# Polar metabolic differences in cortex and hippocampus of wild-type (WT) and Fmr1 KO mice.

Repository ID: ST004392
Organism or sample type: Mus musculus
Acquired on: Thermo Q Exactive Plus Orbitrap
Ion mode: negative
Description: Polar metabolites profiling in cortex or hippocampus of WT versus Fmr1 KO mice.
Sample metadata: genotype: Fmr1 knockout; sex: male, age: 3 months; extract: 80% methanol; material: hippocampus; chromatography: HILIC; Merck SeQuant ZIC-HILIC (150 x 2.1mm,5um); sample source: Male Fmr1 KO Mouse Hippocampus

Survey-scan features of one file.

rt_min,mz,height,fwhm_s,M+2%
7.93,254.698,7.2e5,27,-
7.93,319.003,2.7e5,11,-
7.93,428.109,2.6e5,16,-
7.95,185.012,6.9e5,18,-
7.95,253.130,4.8e5,17,-
7.95,487.148,3.4e5,13,-
7.95,83.012,2.6e5,44,-
7.95,77.014,1.3e5,14,-
7.95,213.016,1.2e5,17,-
7.95,352.548,8.0e4,14,-
7.95,100.039,7.8e4,16,-
7.95,278.054,7.4e4,16,-
7.95,511.102,1.3e5,24,-
7.95,243.027,1.2e5,8,-
7.97,160.841,7.2e5,20,-
7.97,229.996,3.1e5,24,-
7.97,281.081,2.2e5,14,-
7.97,538.084,1.8e5,15,-
7.97,368.037,1.6e5,11,-
7.97,248.071,1.5e5,13,-
7.97,375.153,1.5e5,10,-
7.97,174.040,1.2e5,20,-
7.97,134.864,9.9e4,21,-
7.97,97.149,7.8e4,11,-
7.98,257.099,2.8e5,21,-
7.98,657.168,2.0e5,10,-
7.98,610.133,6.7e4,7,-
8.00,162.838,6.7e5,21,-
8.00,96.968,5.1e5,6,-
8.00,346.126,4.4e5,14,-
8.00,164.835,2.1e5,20,-
8.00,244.084,1.3e5,12,-
8.00,185.154,6.9e4,6,-
8.00,680.245,1.3e5,12,-
8.00,536.067,1.3e5,10,-
8.00,443.121,6.9e4,11,-
8.02,112.987,5.6e5,7,-
8.02,157.036,4.0e5,17,-
8.02,74.023,3.4e5,18,-
8.02,96.966,2.1e5,7,-
8.02,576.030,1.7e5,16,-
8.02,411.165,1.3e5,13,-
8.02,88.012,1.0e5,7,-
8.02,188.056,9.8e4,7,-
8.02,230.997,8.4e4,4,-
8.02,252.935,8.0e4,8,-
8.02,228.009,6.1e5,26,-
8.02,586.141,2.8e5,11,-
8.04,239.077,5.0e5,21,-
8.04,865.299,3.9e5,14,-
8.04,77.015,3.5e5,13,-
8.04,209.988,2.7e5,24,-
8.04,404.015,2.5e5,17,-
8.04,192.990,2.3e5,27,-
8.04,950.223,2.0e5,10,-
8.04,149.044,1.9e5,17,-
8.04,344.092,1.0e5,28,-
8.04,347.081,9.6e4,7,-
8.04,89.014,7.4e4,6,-
8.04,254.134,7.0e4,17,-
8.05,423.142,2.0e5,10,-
8.05,555.214,1.2e5,11,-
8.07,130.064,4.3e5,6,-
8.07,130.050,4.2e5,7,-
8.07,78.956,3.4e5,25,-
8.07,345.847,2.2e5,3,-
8.07,734.229,2.1e5,11,-
8.07,556.209,1.8e5,11,-
8.07,168.042,1.6e5,21,-
8.07,345.985,1.6e5,5,-
8.07,860.263,1.1e5,13,-
8.07,191.067,1.0e5,17,-
8.07,130.013,9.3e4,6,-
8.07,334.323,8.2e4,8,-
8.07,243.077,7.9e4,8,-
8.07,170.041,7.9e4,10,-
8.07,138.018,7.5e4,7,-
8.07,926.258,7.1e4,7,-
8.07,256.049,1.7e5,19,-
8.07,317.112,1.2e5,22,-
8.07,549.175,1.2e5,14,-
8.09,109.039,6.2e5,6,-
8.09,554.211,5.6e5,10,-
8.09,83.024,5.1e5,4,-
8.09,389.169,2.9e5,14,-
8.09,346.009,2.1e5,15,-
8.09,157.051,2.0e5,4,-
8.09,229.000,1.7e5,19,-
8.09,232.082,1.6e5,25,-
8.09,93.044,1.4e5,11,-
8.09,866.301,1.4e5,8,-
8.09,644.268,1.4e5,13,-
8.09,98.966,1.2e5,21,-
8.09,795.178,9.3e4,11,-
8.09,110.071,9.2e4,17,-
8.09,406.011,7.5e4,14,-
8.10,318.076,1.3e5,23,-
8.10,698.079,1.3e5,14,-
8.11,155.064,3.2e5,18,-
8.11,88.048,2.2e5,6,-
